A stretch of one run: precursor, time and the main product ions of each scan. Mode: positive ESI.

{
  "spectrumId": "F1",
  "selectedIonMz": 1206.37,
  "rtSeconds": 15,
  "peaks": [[909.95,0.172],[958.97,0.213],[1160.41,0.118],[1204.82,0.110],[1206.68,1.000]]
}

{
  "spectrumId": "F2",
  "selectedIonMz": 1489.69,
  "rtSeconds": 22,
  "peaks": [[672.94,0.115],[753.09,0.034],[772.90,0.088],[841.34,0.106],[1075.12,0.050],[1080.67,0.056],[1122.68,0.121],[1191.66,0.224],[1203.06,0.057],[1247.55,0.099],[1260.13,0.252],[1280.33,0.160],[1320.56,0.024],[1338.11,0.138],[1353.88,0.050],[1381.50,0.084],[1382.11,0.037],[1382.98,0.027],[1387.49,0.140],[1403.78,0.131],[1408.43,0.103],[1438.51,0.119],[1443.15,0.037],[1446.47,0.061],[1455.78,0.073],[1456.91,0.139],[1470.51,0.098],[1489.52,1.000]]
}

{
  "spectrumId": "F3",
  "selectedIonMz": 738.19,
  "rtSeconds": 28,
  "peaks": [[447.00,0.128],[465.73,0.042],[541.23,0.099],[584.23,0.097],[601.48,0.120],[652.29,0.075],[670.14,1.000],[676.19,0.046],[679.40,0.071],[702.60,0.074],[720.49,0.195],[723.40,0.134]]
}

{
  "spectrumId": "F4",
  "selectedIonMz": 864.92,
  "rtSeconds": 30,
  "peaks": [[326.31,0.058],[361.15,0.041],[456.35,0.121],[524.55,0.049],[592.48,0.137],[660.36,0.417],[728.17,0.155],[737.90,0.193],[804.98,0.018],[817.69,0.045],[839.47,0.025],[850.51,0.033],[864.62,1.000]]
}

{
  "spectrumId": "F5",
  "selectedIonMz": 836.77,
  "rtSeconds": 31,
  "peaks": [[436.14,0.073],[504.83,0.039],[564.60,0.052],[632.33,0.162],[650.91,0.052],[700.27,0.079],[813.47,0.034],[821.87,0.024],[836.83,1.000]]
}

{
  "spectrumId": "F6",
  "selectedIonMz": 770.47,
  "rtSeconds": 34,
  "peaks": [[430.57,0.121],[434.28,0.097],[486.60,0.025],[498.43,0.068],[550.02,0.052],[554.13,0.056],[566.67,0.025],[616.85,0.039],[633.56,0.055],[672.05,0.071],[701.49,0.019],[702.44,0.028],[731.89,0.039],[770.15,1.000]]
}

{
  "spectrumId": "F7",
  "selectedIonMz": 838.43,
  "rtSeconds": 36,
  "peaks": [[290.71,0.327],[429.61,0.231],[468.19,0.707],[504.42,0.074],[521.40,0.158],[544.64,0.207],[551.21,0.060],[566.37,0.431],[585.84,0.086],[626.68,0.233],[634.06,0.326],[643.95,0.194],[645.90,0.419],[702.41,0.120],[753.18,0.371],[764.46,0.273],[769.48,1.000],[770.48,0.237]]
}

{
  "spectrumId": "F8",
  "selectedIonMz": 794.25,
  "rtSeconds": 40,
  "peaks": [[294.75,0.095],[304.58,0.073],[346.00,0.079],[358.79,0.043],[367.86,0.042],[444.17,0.298],[471.69,0.123],[512.28,0.075],[529.13,0.183],[587.04,0.358],[596.70,0.046],[605.11,0.097],[617.12,0.123],[632.90,0.181],[686.60,0.076],[713.84,0.041],[730.19,0.057],[755.86,0.059],[762.06,0.048],[766.18,1.000]]
}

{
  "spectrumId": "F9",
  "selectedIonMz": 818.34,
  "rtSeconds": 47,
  "peaks": [[519.22,0.041],[569.23,0.045],[571.03,0.022],[640.00,0.019],[689.24,0.013],[715.33,0.107],[716.38,0.110],[743.25,0.010],[744.06,0.025],[758.25,0.077],[761.28,0.010],[762.53,0.011],[767.67,0.022],[789.21,0.021],[807.79,0.016],[818.22,1.000]]
}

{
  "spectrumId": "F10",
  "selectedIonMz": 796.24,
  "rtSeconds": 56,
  "peaks": [[296.55,0.131],[331.96,0.051],[443.88,0.123],[471.91,0.467],[472.86,0.240],[528.76,0.121],[547.12,0.082],[548.28,0.084],[560.10,0.068],[633.74,0.082],[635.17,0.242],[668.38,0.121],[745.82,0.072],[748.84,0.126],[751.23,0.059],[767.34,0.388],[768.19,1.000]]
}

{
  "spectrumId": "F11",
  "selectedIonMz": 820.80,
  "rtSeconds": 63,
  "peaks": [[580.21,0.266],[611.66,0.198],[683.92,0.563],[718.24,0.710],[735.01,0.276],[768.01,0.390],[803.20,1.000]]
}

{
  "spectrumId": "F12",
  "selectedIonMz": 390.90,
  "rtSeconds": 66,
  "peaks": [[148.93,0.845],[166.83,0.614],[189.54,0.241],[259.94,0.107],[260.91,0.135],[278.71,1.000],[330.53,0.094],[344.96,0.086],[349.50,0.112]]
}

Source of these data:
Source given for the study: six distinct collections of cyanobacteria
MS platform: LCQ Classic
Preparation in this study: Cyanobacterial extracts fractionated into nine fractions by polarity; LC-MS/MS on an LCQ Classic.
Fraction: I
Data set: Molecular networking as a dereplication strategy-Figure 3
MassIVE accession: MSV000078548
